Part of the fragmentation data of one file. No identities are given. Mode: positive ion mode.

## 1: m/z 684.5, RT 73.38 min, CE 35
# STRONG [over 20%]
454.9,594.0,601.2,603.2,621.1,622.4,664.1,666.1,667.0,671.6,672.6,673.7,675.0,675.9
# MEDIUM [5 to 20%]
598.2,609.2,614.6,626.9

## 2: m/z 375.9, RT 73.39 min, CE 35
# STRONG [over 20%]
246.9,303.0,317.1,317.9,331.0,331.9,333.0,334.0,349.2,350.6,352.7,357.0,358.1,361.1,364.1,366.7,372.7,375.8

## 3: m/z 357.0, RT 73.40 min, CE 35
# STRONG [over 20%]
229.9,285.1,286.9,301.0,313.1,321.9,330.9,333.8,337.9,339.1,346.5,347.7,351.4,354.2,356.7
# MEDIUM [5 to 20%]
292.6,314.1,352.5

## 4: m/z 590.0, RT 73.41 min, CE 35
# STRONG [over 20%]
199.1,227.1,406.9,436.2,461.1,464.5,465.4,470.3,474.5,476.8,520.9,545.8,546.5,571.5,574.9,578.1,578.9,583.6

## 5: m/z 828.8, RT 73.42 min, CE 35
# STRONG [over 20%]
327.2,396.3,414.3,475.5,493.2,509.3,510.4,527.4,578.3,606.4,623.3,624.5,641.4,642.5,661.5,662.4,811.2,819.5

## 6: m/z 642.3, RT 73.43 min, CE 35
# STRONG [over 20%]
515.4,551.8,553.0,564.0,568.0,569.1,587.4,597.5,599.3,623.5,624.3,625.4,626.4,627.0,627.9,630.0,631.9,632.9

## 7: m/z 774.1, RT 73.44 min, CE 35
# STRONG [over 20%]
710.5,755.7,756.4,757.7,758.5,759.3,760.7,761.8,764.7
# MEDIUM [5 to 20%]
601.7,666.1,700.4,712.5,715.6,729.5,730.9,753.8,762.8

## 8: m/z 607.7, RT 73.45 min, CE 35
# STRONG [over 20%]
430.5,465.9,519.3,537.8,541.0,546.2,548.9,563.3,565.2,566.3,589.2,590.4,591.7,592.7,593.6,595.2,596.0,598.5

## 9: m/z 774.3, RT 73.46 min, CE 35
# STRONG [over 20%]
712.4,755.6,756.5,757.6,758.5,760.6,761.7,762.5,764.9
# MEDIUM [5 to 20%]
700.2,702.2,709.6,711.4,713.2,715.2,729.5,731.2,759.3

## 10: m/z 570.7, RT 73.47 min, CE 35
# STRONG [over 20%]
347.9,508.6,525.5,527.5,554.7,555.9,558.8,560.7
# MEDIUM [5 to 20%]
322.5,334.0,371.3,460.8,496.8,509.7,511.1,550.1,551.0,553.2

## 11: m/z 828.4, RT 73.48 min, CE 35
# STRONG [over 20%]
327.3,396.4,414.4,475.4,493.3,499.4,509.2,510.3,527.4,578.3,606.5,623.7,624.5,641.5,661.5,810.2,811.1
# MEDIUM [5 to 20%]
299.4

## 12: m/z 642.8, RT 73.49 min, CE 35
# STRONG [over 20%]
426.0,550.0,558.5,569.0,570.9,575.0,577.8,599.3,600.5,622.7,624.5,625.4,626.3,627.3,628.2,631.7,633.4,634.2

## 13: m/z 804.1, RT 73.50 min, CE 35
# STRONG [over 20%]
730.9,732.0,733.3,736.0,738.1,739.2,741.4,742.2,759.2,760.3,785.5,786.5,788.6,789.3,791.6,792.5
# MEDIUM [5 to 20%]
737.2,739.8

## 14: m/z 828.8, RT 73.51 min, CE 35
# STRONG [over 20%]
396.3,475.3,476.3,493.3,509.4,510.3,527.4,606.5,623.4,624.3,625.5,641.4,642.5,661.5,662.5,755.9,810.7,811.7

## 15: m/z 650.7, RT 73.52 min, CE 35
# STRONG [over 20%]
363.4,535.4,589.9,606.0,607.8,632.3,633.4,635.4,637.3,638.0,639.4,640.5,641.4
# MEDIUM [5 to 20%]
506.5,539.7,584.7,606.8,634.3

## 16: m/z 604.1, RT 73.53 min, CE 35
# STRONG [over 20%]
415.5,463.1,476.9,484.9,541.1,544.5,559.7,561.5,586.1,587.0,588.4,592.8,595.5
# MEDIUM [5 to 20%]
433.4,456.5,523.7,528.7,591.8

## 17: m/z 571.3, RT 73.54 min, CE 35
# STRONG [over 20%]
371.3,525.5,527.4,560.6
# MEDIUM [5 to 20%]
347.9,349.2,461.1,508.4,509.2,510.1,526.5,528.2,554.3,555.1,556.0,558.6,559.3,561.6

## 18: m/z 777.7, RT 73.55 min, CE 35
# STRONG [over 20%]
703.8,704.5,712.8,759.3,760.1,761.9,762.5,764.3,765.5,768.0,768.6
# MEDIUM [5 to 20%]
583.3,644.6,692.1,695.2,713.6,716.8,763.4

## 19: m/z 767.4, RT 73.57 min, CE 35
# STRONG [over 20%]
485.4,596.5,644.2,653.1,681.4,682.3,722.8,748.7,749.7,750.7,751.4,752.5,754.8,755.5,757.7
# MEDIUM [5 to 20%]
475.1,703.0,753.6

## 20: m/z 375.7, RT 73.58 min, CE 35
# STRONG [over 20%]
246.9,300.7,303.9,315.1,319.8,331.0,331.9,333.0,334.0,347.3,349.8,351.0,357.1,358.2,364.5,365.7,372.5,375.5

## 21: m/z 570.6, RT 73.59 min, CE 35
# STRONG [over 20%]
347.9,460.7,497.0,508.4,509.1,525.0,526.1,527.5,550.8,554.6,555.9,558.6,560.4,561.0
# MEDIUM [5 to 20%]
322.4,511.4,550.0,559.4

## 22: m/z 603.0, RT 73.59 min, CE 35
# STRONG [over 20%]
484.4,485.4,562.4,582.7,584.4,585.5,586.2,587.6,591.4,593.3
# MEDIUM [5 to 20%]
444.2,509.9,519.1,528.9,540.6,588.4,592.1,594.2

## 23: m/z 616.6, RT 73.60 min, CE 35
# STRONG [over 20%]
504.6,543.7,548.5,550.0,556.0,557.5,571.4,572.4,573.2,597.9,598.8,599.9,601.2,602.9,604.5,607.0,607.9,616.8

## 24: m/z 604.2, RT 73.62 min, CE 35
# STRONG [over 20%]
415.2,485.4,495.3,545.4,546.8,559.7,560.8,584.1,585.8,587.5,590.6,592.8,594.5,595.5
# MEDIUM [5 to 20%]
433.2,539.3,543.4,586.7

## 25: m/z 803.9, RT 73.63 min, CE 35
# STRONG [over 20%]
759.0,785.7,786.5,788.4,789.1,791.7,792.3
# MEDIUM [5 to 20%]
712.3,731.5,732.4,733.5,736.2,737.5,739.5,741.6,744.0,759.8,783.3

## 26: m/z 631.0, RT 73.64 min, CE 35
# STRONG [over 20%]
541.5,554.7,562.7,564.2,565.2,573.1,586.5,610.7,612.4,613.5,615.0,615.8,617.1,618.3,620.2,621.6,622.6
# MEDIUM [5 to 20%]
384.9

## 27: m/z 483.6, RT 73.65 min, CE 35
# STRONG [over 20%]
356.8,393.1,412.3,424.6,438.4,439.2,440.1,441.3,455.6,463.2,465.0,466.0,468.2,468.9,471.4,474.2,474.9,483.8

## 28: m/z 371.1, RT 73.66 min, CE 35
# STRONG [over 20%]
296.8,299.9,315.1,316.8,326.7,327.5,329.5,342.8,344.3,348.0,352.2,353.0,358.7,361.8,362.8,365.6,367.5,370.8

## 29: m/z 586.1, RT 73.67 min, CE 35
# STRONG [over 20%]
515.2,521.4,524.4,541.8,542.8,543.9,567.4,568.1,569.2,570.9,572.0,574.3,575.2,576.6,577.6,586.4
# MEDIUM [5 to 20%]
431.1,511.8

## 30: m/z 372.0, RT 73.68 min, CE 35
# STRONG [over 20%]
283.7,329.9,344.8,353.3,354.2,357.0,359.7,362.0,362.8,371.8
# MEDIUM [5 to 20%]
299.9,316.0,327.2,343.7,345.8,360.5,364.5,365.6

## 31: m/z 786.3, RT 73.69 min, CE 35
# STRONG [over 20%]
770.9,771.9,773.9
# MEDIUM [5 to 20%]
468.2,475.3,497.3,657.1,661.5,662.5,665.6,720.4,723.7,741.4,765.8,767.5,768.4,769.8,776.8

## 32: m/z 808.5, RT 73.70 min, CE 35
# STRONG [over 20%]
735.2,745.0,764.2,788.5,789.2,790.4,791.2,792.4,793.2,799.5
# MEDIUM [5 to 20%]
740.0,744.0,747.1,765.1,794.2,796.1,798.9,806.7

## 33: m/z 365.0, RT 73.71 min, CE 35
# STRONG [over 20%]
277.0,277.8,292.6,294.8,320.3,321.0,321.9,323.0,336.9,338.9,340.0,346.3,347.1,354.8,355.8,359.4,362.0,364.9

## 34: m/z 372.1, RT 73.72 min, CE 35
# STRONG [over 20%]
312.1,314.1,327.9,344.6,347.7,351.8,353.2,354.0,357.1,358.2,362.8,365.6,369.3,372.0
# MEDIUM [5 to 20%]
297.9,355.1,359.5,366.6

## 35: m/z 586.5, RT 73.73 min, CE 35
# STRONG [over 20%]
455.2,496.0,509.8,517.5,519.1,521.1,522.9,545.3,567.9,569.2,570.0,571.0,572.2,573.9,574.8,576.0,576.7,577.5

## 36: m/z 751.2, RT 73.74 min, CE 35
# STRONG [over 20%]
353.3,467.3,468.3,475.5,485.3,565.3,661.6,665.7
# MEDIUM [5 to 20%]
354.2,422.4,440.4,450.3,508.7,566.0,622.0,662.5,733.0,733.6

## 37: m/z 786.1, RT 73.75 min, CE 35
# STRONG [over 20%]
475.4,765.6,767.7,770.2,771.0,772.2,773.6,776.2
# MEDIUM [5 to 20%]
555.4,661.5,665.3,704.0,724.6,725.6,741.6,742.3,768.6,774.6

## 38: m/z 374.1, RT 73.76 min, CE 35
# STRONG [over 20%]
248.0,317.9,330.1,331.0,347.9,349.8,350.8,355.2,356.2,357.1,359.1,364.8,366.8,369.0,370.1,373.7
# MEDIUM [5 to 20%]
282.0,315.4

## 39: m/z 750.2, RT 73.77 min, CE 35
# STRONG [over 20%]
665.2,736.3,737.7
# MEDIUM [5 to 20%]
467.2,475.4,485.4,590.6,601.4,621.8,658.0,661.3,683.6,731.3,732.1,733.2,734.7,735.6,738.6

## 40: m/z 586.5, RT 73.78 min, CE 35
# STRONG [over 20%]
480.8,494.3,510.5,513.8,520.2,523.6,527.5,530.5,542.2,543.2,568.1,568.9,570.8,573.6,574.8,576.8,577.8,578.5

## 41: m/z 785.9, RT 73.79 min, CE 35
# STRONG [over 20%]
769.8,770.8,773.3,774.0
# MEDIUM [5 to 20%]
475.4,555.4,661.6,704.4,709.7,719.2,722.3,741.8,743.2,765.6,767.7,772.0,775.1,776.3

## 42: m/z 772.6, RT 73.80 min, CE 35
# STRONG [over 20%]
605.5,653.3,754.8,760.3
# MEDIUM [5 to 20%]
534.4,596.5,644.5,647.7,654.1,661.9,662.5,710.3,711.1,728.0,754.0,758.7,762.7,763.6

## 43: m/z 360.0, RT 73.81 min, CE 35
# STRONG [over 20%]
286.0,315.0,315.9,316.9,319.0,333.9,334.7,336.6,337.8,342.1,348.0,349.9,350.8,357.5,359.9
# MEDIUM [5 to 20%]
296.1,341.3,354.8

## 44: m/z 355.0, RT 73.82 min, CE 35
# STRONG [over 20%]
267.0,281.5,282.7,285.0,310.2,310.9,312.9,326.7,328.7,329.9,332.0,336.5,337.2,342.8,344.7,345.7,349.6,355.0

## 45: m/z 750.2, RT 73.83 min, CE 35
# STRONG [over 20%]
467.3,475.4,485.2,565.3,601.5,657.9,661.5,665.4,731.5,732.7,735.9,737.2,738.0
# MEDIUM [5 to 20%]
468.3,621.9,658.8,672.6,734.6

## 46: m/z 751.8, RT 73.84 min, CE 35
# STRONG [over 20%]
467.3,468.2,475.4,485.3,486.3,565.8,622.7,661.7,666.0,733.4
# MEDIUM [5 to 20%]
353.2,354.2,450.3,469.4,476.5,508.8,662.6,734.1

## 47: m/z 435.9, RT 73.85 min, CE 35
# STRONG [over 20%]
332.0,345.9,362.0,363.8,379.5,391.2,418.2,419.3,420.8,426.6,427.4
# MEDIUM [5 to 20%]
362.9,375.8,376.7,391.8,393.8,394.9,412.7

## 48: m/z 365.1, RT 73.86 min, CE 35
# STRONG [over 20%]
276.6,305.1,319.7,320.8,321.9,323.0,336.8,338.0,338.8,340.8,341.7,346.3,347.2,350.6,354.0,356.0,362.1,364.9

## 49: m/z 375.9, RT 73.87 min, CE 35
# STRONG [over 20%]
246.9,250.0,303.8,312.2,331.1,331.9,332.9,347.9,349.9,353.0,357.3,358.3,366.2,366.9,367.8,370.4,373.7,375.7

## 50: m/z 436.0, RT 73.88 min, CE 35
# STRONG [over 20%]
332.0,345.8,362.1,363.7,366.7,376.8,379.5,391.2,392.0,394.5,409.7,418.3,419.2,421.0,423.8,426.8,427.4,436.1

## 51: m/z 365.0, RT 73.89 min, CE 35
# STRONG [over 20%]
277.1,292.1,292.9,294.9,320.9,321.9,322.9,336.9,338.8,341.6,346.3,347.2,352.9,354.9,355.9,361.4,362.3,364.9

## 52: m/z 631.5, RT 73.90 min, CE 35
# STRONG [over 20%]
445.8,458.4,517.8,557.2,566.1,588.9,611.2,613.4,614.5,615.7,616.6,622.1
# MEDIUM [5 to 20%]
541.3,548.7,553.1,587.5,618.0,619.3

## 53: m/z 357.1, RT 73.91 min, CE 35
# STRONG [over 20%]
229.8,286.9,312.9,328.7,330.7,338.2,339.0,342.8,346.8,347.8,351.8,353.8,356.8
# MEDIUM [5 to 20%]
298.0,301.7,317.0,333.8,334.7

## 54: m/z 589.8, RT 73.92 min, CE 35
# STRONG [over 20%]
526.7,545.1,546.0,547.0,571.4,573.6,574.7,577.4,578.1,579.3,580.4
# MEDIUM [5 to 20%]
349.3,511.3,519.2,528.3,548.0,572.4,589.4

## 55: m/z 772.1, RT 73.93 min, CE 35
# STRONG [over 20%]
605.6,710.7,753.4,760.1,762.7
# MEDIUM [5 to 20%]
534.5,553.2,596.4,597.1,644.0,647.5,653.1,661.9,686.6,699.1,754.3,757.3,757.9

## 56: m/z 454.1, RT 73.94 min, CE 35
# STRONG [over 20%]
262.1,280.0,288.1,305.9,363.9,381.4,390.1,409.1,410.1,435.6,436.3,439.0,445.1
# MEDIUM [5 to 20%]
242.0,318.1,394.4,408.1,425.5

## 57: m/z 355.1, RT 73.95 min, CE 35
# STRONG [over 20%]
282.9,284.9,310.7,311.8,327.1,329.0,331.9,337.4,344.7,345.7,349.5,354.8
# MEDIUM [5 to 20%]
264.9,267.1,292.9,313.9,328.1,352.2

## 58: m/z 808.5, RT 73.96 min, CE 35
# STRONG [over 20%]
744.7,763.9,788.6,789.3,790.7,793.6,794.5,796.0
# MEDIUM [5 to 20%]
688.2,722.9,727.9,736.7,737.6,740.3,764.7,796.9,798.7,799.9

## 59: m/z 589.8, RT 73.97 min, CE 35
# STRONG [over 20%]
526.9,529.2,547.2,571.4,572.2,573.8,574.6,577.9,579.1,579.8,580.8
# MEDIUM [5 to 20%]
407.3,464.0,500.2,514.4,533.7,545.4,546.0

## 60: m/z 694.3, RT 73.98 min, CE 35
# STRONG [over 20%]
564.6,571.4,607.1,620.8,622.0,622.8,627.8,633.0,650.3,674.0,675.6,676.5,677.6,678.9,679.6,683.9,684.7,685.6
